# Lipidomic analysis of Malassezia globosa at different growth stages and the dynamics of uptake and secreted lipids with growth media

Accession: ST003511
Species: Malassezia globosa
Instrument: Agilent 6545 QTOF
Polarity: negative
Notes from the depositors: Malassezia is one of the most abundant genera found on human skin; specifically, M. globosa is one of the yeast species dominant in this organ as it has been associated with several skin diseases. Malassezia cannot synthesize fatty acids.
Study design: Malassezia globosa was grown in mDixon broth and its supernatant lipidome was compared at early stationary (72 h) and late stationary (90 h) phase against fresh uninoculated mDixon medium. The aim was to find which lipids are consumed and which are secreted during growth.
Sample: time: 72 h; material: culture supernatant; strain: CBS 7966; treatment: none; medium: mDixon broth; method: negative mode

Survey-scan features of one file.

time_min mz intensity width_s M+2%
26.16 166.041 9.1e2 3 -
26.17 116.928 1.1e3 2 -
26.18 225.026 1.0e3 3 -
26.19 242.177 1.2e3 3 -
26.20 114.005 1.0e3 4 -
26.20 284.268 9.3e2 6 -
26.21 264.055 1.3e3 4 -
26.21 371.067 1.1e3 9 -
26.22 115.002 2.4e3 8 -
26.22 955.971 1.7e3 14 -
26.22 277.055 1.6e3 3 -
26.23 314.080 1.4e3 5 -
26.24 146.013 1.1e3 3 -
26.24 472.384 9.1e2 2 -
26.26 232.013 9.1e2 6 -
26.27 217.053 9.5e2 6 -
26.27 154.973 1.1e3 4 -
26.31 358.982 9.3e2 8 -
26.32 418.325 9.1e2 3 -
26.34 446.319 9.3e2 10 -
26.34 102.957 1.4e3 4 -
26.36 224.029 1.1e3 4 -
26.36 241.057 1.1e3 7 -
26.38 416.323 1.1e3 9 -
26.38 171.831 9.2e2 2 -
26.38 315.077 1.0e3 4 -
26.39 113.002 1.1e3 8 -
26.39 172.831 1.1e3 2 -
26.40 161.063 1.2e3 5 -
26.41 180.973 1.4e3 3 -
26.44 709.647 9.4e2 4 -
26.45 113.005 1.2e3 11 -
26.49 114.005 1.2e3 4 -
26.49 510.319 1.1e3 4 -
26.49 271.988 9.1e2 4 -
26.50 241.058 1.3e3 4 -
26.50 452.923 1.2e3 4 -
26.51 112.007 1.1e3 4 -
26.51 143.901 9.7e2 12 -
26.52 166.042 1.1e3 4 -
26.53 144.052 1.8e3 4 -
26.53 134.895 1.4e3 1 -
26.53 173.060 1.2e3 4 -
26.54 129.003 9.2e2 12 -
26.54 730.622 1.9e3 5 -
26.57 167.836 9.7e2 3 -
26.58 305.047 1.1e3 5 -
26.58 762.602 1.1e3 28 -
26.60 384.935 1.7e3 6 -
26.61 161.063 1.1e3 2 -
26.62 129.021 1.1e3 2 -
26.63 149.009 1.6e3 14 -
26.63 233.009 1.2e3 3 -
26.63 358.983 9.8e2 3 -
26.63 747.618 1.1e3 5 -
26.64 457.300 2.0e3 18 -
26.65 180.974 1.3e3 2 -
26.65 489.322 9.9e2 4 -
26.68 113.990 1.1e3 4 -
26.68 104.001 1.5e3 5 -
26.68 272.984 1.3e3 5 -
26.69 454.291 1.2e3 14 -
26.70 416.324 1.1e3 7 -
26.72 128.999 1.7e3 14 -
26.72 147.009 1.1e3 2 -
26.73 129.976 1.3e3 3 -
26.74 113.002 1.7e3 12 -
26.75 399.312 1.2e3 11 -
26.75 416.320 1.1e3 5 -
26.75 132.867 2.2e3 46 -
26.75 429.268 1.3e3 17 -
26.75 567.381 1.1e3 10 -
26.75 169.833 1.1e3 10 -
26.76 444.322 1.2e3 15 -
26.76 1176.783 1.0e3 34 -
26.77 176.005 9.3e2 11 -
26.79 414.327 1.1e3 6 -
26.79 520.911 1.0e3 11 -
26.79 170.833 1.0e3 12 -
26.80 489.323 1.1e3 4 -
26.80 460.333 1.1e3 3 -
26.81 443.351 2.2e3 20 -
26.81 294.181 1.0e3 7 -
26.81 240.063 1.0e3 4 -
26.82 339.328 1.1e3 2 -
26.82 726.645 9.2e2 2 -
26.82 501.362 2.0e3 6 -
26.82 461.329 1.9e3 7 -
26.82 657.395 1.3e3 4 -
26.82 119.051 1.0e3 3 -
26.82 500.364 9.2e2 5 -
26.83 255.233 1.0e3 2 -
26.83 458.318 2.3e3 7 -
26.84 414.311 1.3e3 7 -
26.84 502.365 1.0e3 5 -
26.84 413.309 1.5e3 5 -
26.85 337.206 1.8e3 7 -
26.85 233.009 1.3e3 11 -
26.85 136.862 1.1e3 8 -
26.85 471.334 1.4e3 5 -
26.85 297.154 9.4e2 13 -
26.86 472.315 1.8e3 17 -
26.87 474.314 1.8e3 29 -
26.87 1175.779 1.0e3 9 -
26.88 415.323 2.1e3 2 -
26.89 471.382 1.7e3 39 -
26.89 475.310 1.1e3 4 -
26.89 500.309 9.3e2 9 -
26.89 447.314 2.0e3 13 -
26.89 312.173 9.5e2 4 -
26.90 113.003 1.6e3 7 -
26.90 265.148 1.4e3 5 -
26.90 542.321 9.3e2 3 -
26.91 446.319 1.5e3 16 -
26.91 543.317 9.5e2 10 -
26.92 134.894 2.1e3 7 -
26.92 754.628 1.2e3 2 -
26.93 218.928 1.6e3 4 -
26.93 139.007 1.6e3 2 -
26.93 116.920 1.0e3 4 -
26.93 770.625 1.1e3 9 -
26.94 501.306 1.7e3 7 -
26.95 180.974 1.5e3 3 -
26.95 119.051 1.1e3 5 -
26.95 240.061 1.1e3 2 -
26.95 826.631 1.1e3 8 -
26.95 335.013 1.0e3 6 -
26.96 756.627 1.9e3 13 -
26.97 326.188 1.3e3 11 -
26.97 381.232 1.0e3 21 -
26.98 257.938 9.1e2 10 -
26.98 430.306 1.0e3 7 -
26.99 824.632 1.3e3 9 -
26.99 558.329 9.5e2 3 -
26.99 825.630 1.5e3 13 -
27.00 416.325 1.8e3 20 -
27.00 118.996 1.0e3 13 -
27.00 458.318 9.9e2 15 -
27.00 769.622 1.4e3 15 -
27.00 462.332 1.3e3 8 -
27.02 415.320 1.8e3 11 -
27.02 533.316 1.1e3 8 -
27.02 158.975 1.5e3 4 -
27.02 501.307 1.2e3 6 -
27.02 471.335 1.0e3 3 -
27.03 428.308 1.3e3 12 -
27.04 443.320 1.0e3 13 -
27.05 218.053 1.6e3 4 -
27.05 491.321 1.3e3 13 -
27.05 162.892 1.1e3 2 -
27.06 102.005 1.1e3 14 -
27.07 490.318 1.8e3 17 -
27.07 557.370 1.7e3 15 -
27.07 517.321 2.1e3 19 -
27.08 163.004 1.1e3 4 -
27.08 162.007 1.0e3 9 -
27.08 178.087 9.5e2 6 -
27.08 134.008 9.5e2 2 -
27.09 142.925 1.6e3 11 -
27.09 530.320 2.5e3 17 -
27.09 429.304 2.2e3 18 -
27.10 502.324 1.4e3 10 -
27.10 529.322 1.0e3 24 -
27.10 160.010 1.3e3 3 -
27.11 175.874 1.1e3 18 -
27.11 556.373 1.0e3 12 -
27.11 478.321 9.5e2 11 -
27.12 504.321 1.4e3 9 -
27.12 190.020 1.2e3 2 -
27.12 145.898 9.5e2 4 -
27.14 475.308 1.3e3 13 -
27.14 503.322 1.1e3 18 -
27.14 532.320 1.5e3 23 -
27.14 265.149 1.1e3 4 -
27.14 501.325 9.4e2 17 -
27.15 177.001 1.5e3 6 -
27.16 206.014 1.3e3 8 -
27.17 518.321 9.2e2 9 -
27.18 558.332 1.4e3 15 -
27.18 559.329 1.3e3 15 -
27.18 490.324 1.2e3 8 -
27.18 118.924 9.2e2 4 -
27.18 116.920 1.1e3 14 -
27.19 513.329 1.7e3 13 -
27.19 128.999 1.2e3 9 -
27.21 207.010 1.8e3 15 -
27.21 192.015 1.7e3 5 -
27.23 176.005 1.1e3 7 -
27.23 116.025 1.1e3 3 -
27.24 505.319 1.3e3 14 -
27.24 146.012 1.9e3 5 -
27.24 179.015 1.3e3 4 -
27.25 174.024 1.4e3 15 -
27.25 223.024 1.2e3 2 -
27.25 247.062 1.2e3 15 -
27.25 189.023 9.5e2 3 -
27.26 148.008 2.5e3 19 -
27.26 218.032 1.0e3 10 -
27.27 187.004 1.8e3 24 -
27.27 112.006 1.5e3 3 -
27.29 147.009 2.2e3 13 -
27.29 107.025 9.5e2 3 -
27.30 173.010 1.0e3 10 -
27.30 201.023 1.5e3 5 -
27.30 249.021 1.3e3 7 -
27.32 129.021 1.5e3 7 -
27.33 203.035 1.0e3 7 -
27.33 230.013 9.7e2 5 -
27.33 107.013 1.3e3 12 -
27.35 223.027 1.4e3 1 -
27.36 235.024 1.3e3 8 -
27.36 1036.993 9.5e2 13 -
27.37 193.012 2.0e3 13 -
27.38 206.014 1.6e3 10 -
27.38 177.000 1.3e3 4 -
27.38 116.933 1.1e3 4 -
27.40 160.008 1.9e3 18 -
27.40 233.009 1.7e3 3 -
27.40 191.017 1.6e3 10 -
27.40 116.929 1.6e3 6 -
27.40 236.022 1.1e3 3 -
27.41 232.013 1.7e3 5 -
27.42 246.027 1.3e3 6 -
27.43 248.024 1.4e3 17 -
27.44 151.000 1.2e3 8 -
27.44 220.027 2.1e3 6 -
27.45 235.022 9.5e2 2 -
27.45 263.035 9.3e2 2 -
27.46 223.021 1.5e3 6 -
27.46 114.936 2.3e3 10 -
27.48 186.007 1.6e3 4 -
27.51 264.035 1.1e3 3 -
27.51 234.027 1.0e3 5 -
27.51 237.018 1.0e3 11 -
27.53 150.004 1.1e3 3 -
27.54 175.022 1.6e3 18 -
27.55 177.017 2.4e3 16 -
27.55 247.025 1.2e3 12 -
27.55 223.025 1.2e3 7 -
27.56 196.026 9.6e2 9 -
27.56 116.929 1.3e3 4 -
27.58 219.030 1.5e3 30 -
27.58 186.008 1.3e3 2 -
27.60 176.020 2.2e3 30 -
27.61 220.027 1.7e3 28 -
27.62 234.026 9.1e2 2 -
27.64 218.032 1.0e3 7 -
27.65 116.025 1.2e3 2 -
27.68 127.897 1.1e3 2 -
27.68 223.029 9.7e2 2 -
27.69 109.008 9.7e2 4 -
27.71 165.041 1.2e3 3 -
27.71 223.025 1.4e3 4 -
27.73 239.061 1.2e3 4 -
27.78 107.025 1.4e3 3 -
27.79 172.831 1.1e3 2 -
27.83 115.921 1.1e3 1 -
27.83 121.041 1.0e3 3 -
27.84 151.021 1.1e3 5 -
27.84 249.021 9.3e2 8 -
27.84 148.008 1.4e3 2 -
27.89 222.023 1.7e3 5 -
27.89 223.023 1.2e3 5 -
27.89 221.024 2.1e3 40 -
27.91 155.011 1.5e3 2 -
27.96 221.800 1.8e3 3 -
27.98 225.796 1.5e3 31 -
27.98 239.060 1.2e3 5 -
28.01 180.923 1.1e3 11 -
28.02 134.877 1.0e3 13 -
28.05 223.028 1.2e3 4 -
28.07 223.020 1.5e3 2 -
28.07 138.860 1.3e3 4 -
28.09 284.269 9.7e2 5 -
28.10 132.021 9.4e2 3 -
28.12 107.013 1.3e3 2 -
28.14 223.021 1.4e3 4 -
28.15 148.008 9.1e2 3 -
28.16 171.831 1.8e3 3 -
28.17 174.828 1.5e3 4 -
28.20 114.936 1.4e3 3 -
28.22 168.836 2.4e3 4 -
28.24 219.031 1.4e3 2 -
28.25 232.763 1.2e3 17 -
28.25 119.025 1.0e3 3 -
28.27 163.908 1.2e3 2 -
28.27 137.905 9.5e2 6 -
28.27 104.001 9.3e2 3 -
28.28 239.060 1.3e3 2 -
28.29 178.016 2.1e3 10 -
28.29 127.897 1.3e3 4 -
28.30 107.025 1.4e3 5 -
28.31 151.000 9.1e2 6 -
28.31 180.012 9.8e2 7 -
28.36 206.013 9.1e2 3 -
28.37 157.007 1.5e3 2 -
28.38 152.019 1.6e3 25 -
28.39 223.024 1.1e3 3 -
28.39 134.876 9.2e2 4 -
28.40 138.860 1.1e3 6 -
28.43 223.020 1.2e3 3 -
28.43 197.023 9.3e2 6 -
28.44 224.019 9.5e2 9 -
28.49 196.027 9.2e2 3 -
28.52 223.020 1.2e3 3 -
28.55 1036.993 9.2e2 5 -
28.56 199.018 9.9e2 14 -
28.57 181.010 1.8e3 8 -
28.58 155.011 2.3e3 5 -
28.61 109.009 1.5e3 8 -
28.61 176.020 1.5e3 5 -
28.61 202.019 9.7e2 6 -
28.62 116.025 1.6e3 2 -
28.63 153.016 2.1e3 24 -
28.63 111.004 1.3e3 7 -
28.64 156.011 1.3e3 2 -
28.66 132.879 1.0e3 29 -
28.67 106.041 1.0e3 8 -
28.67 119.026 1.5e3 3 -
28.67 224.021 9.1e2 2 -
28.70 134.877 9.5e2 3 -
28.70 155.874 1.5e3 7 -
28.70 114.936 1.2e3 2 -
28.71 222.023 1.7e3 4 -
28.71 104.001 9.9e2 6 -
28.72 109.009 1.3e3 3 -
28.76 177.017 1.9e3 17 -
28.76 132.879 9.2e2 3 -
28.80 154.015 1.4e3 3 -
28.82 166.908 1.2e3 3 -
28.83 206.013 1.0e3 4 -
28.84 134.878 1.0e3 3 -
28.86 116.934 9.3e2 4 -
28.87 182.988 1.9e3 6 -
28.87 220.025 1.0e3 3 -
28.88 196.025 9.1e2 2 -
28.89 109.008 1.5e3 7 -
28.89 1057.864 1.1e3 3 -
28.90 155.874 1.4e3 5 -
28.94 221.024 1.4e3 9 -
28.96 132.880 1.0e3 11 -
28.97 116.026 1.4e3 5 -
28.97 284.269 1.1e3 6 -
29.02 152.019 2.0e3 4 -
29.03 109.041 1.3e3 2 -
29.04 127.897 1.1e3 2 -
29.04 339.328 9.7e2 3 -
29.04 114.936 9.4e2 2 -
29.05 151.021 1.1e3 8 -
29.07 203.017 9.1e2 3 -
29.09 223.020 1.4e3 12 -
29.10 111.005 1.3e3 2 -
29.11 221.027 9.8e2 5 -
29.13 107.025 1.8e3 4 -
29.13 175.022 1.1e3 1 -
29.14 163.908 9.8e2 2 -
29.16 255.234 9.2e2 2 -
29.16 174.956 1.7e3 2 -
29.16 155.011 1.5e3 10 -
29.16 220.027 1.4e3 2 -
29.17 107.013 9.1e2 1 -
29.18 175.023 1.0e3 2 -
29.22 207.009 1.4e3 2 -
29.23 180.014 1.0e3 2 -
29.25 130.017 2.2e3 2 -
29.27 157.871 1.2e3 7 -
29.27 160.008 1.2e3 8 -
29.29 264.966 1.1e3 5 -
29.32 221.024 1.6e3 5 -
29.32 232.763 9.1e2 5 -
29.35 157.872 1.1e3 2 -
29.38 155.874 1.5e3 4 -
29.39 116.026 1.8e3 2 -
29.39 154.014 1.2e3 6 -
29.40 157.007 9.5e2 4 -
29.42 138.860 1.0e3 6 -
29.43 203.019 1.0e3 4 -
29.44 114.937 1.3e3 3 -
29.45 104.001 1.2e3 4 -
29.47 109.041 1.4e3 11 -
29.47 146.962 1.0e3 6 -
29.49 203.016 1.0e3 3 -
29.50 284.269 9.5e2 6 -
29.52 155.011 1.7e3 7 -
29.53 111.004 1.3e3 5 -
29.54 204.017 1.2e3 4 -
29.54 223.021 1.2e3 31 -
29.54 175.022 1.1e3 4 -
29.55 205.013 1.6e3 20 -
29.62 175.023 9.7e2 6 -
29.64 207.010 9.3e2 12 -
29.64 176.020 1.5e3 3 -
29.68 174.829 1.2e3 3 -
29.70 161.004 1.8e3 13 -
29.73 107.013 1.0e3 3 -
29.75 203.015 1.0e3 3 -
29.75 202.019 1.2e3 2 -
29.77 180.924 9.7e2 12 -
29.79 174.956 1.4e3 4 -
29.82 130.018 1.5e3 2 -
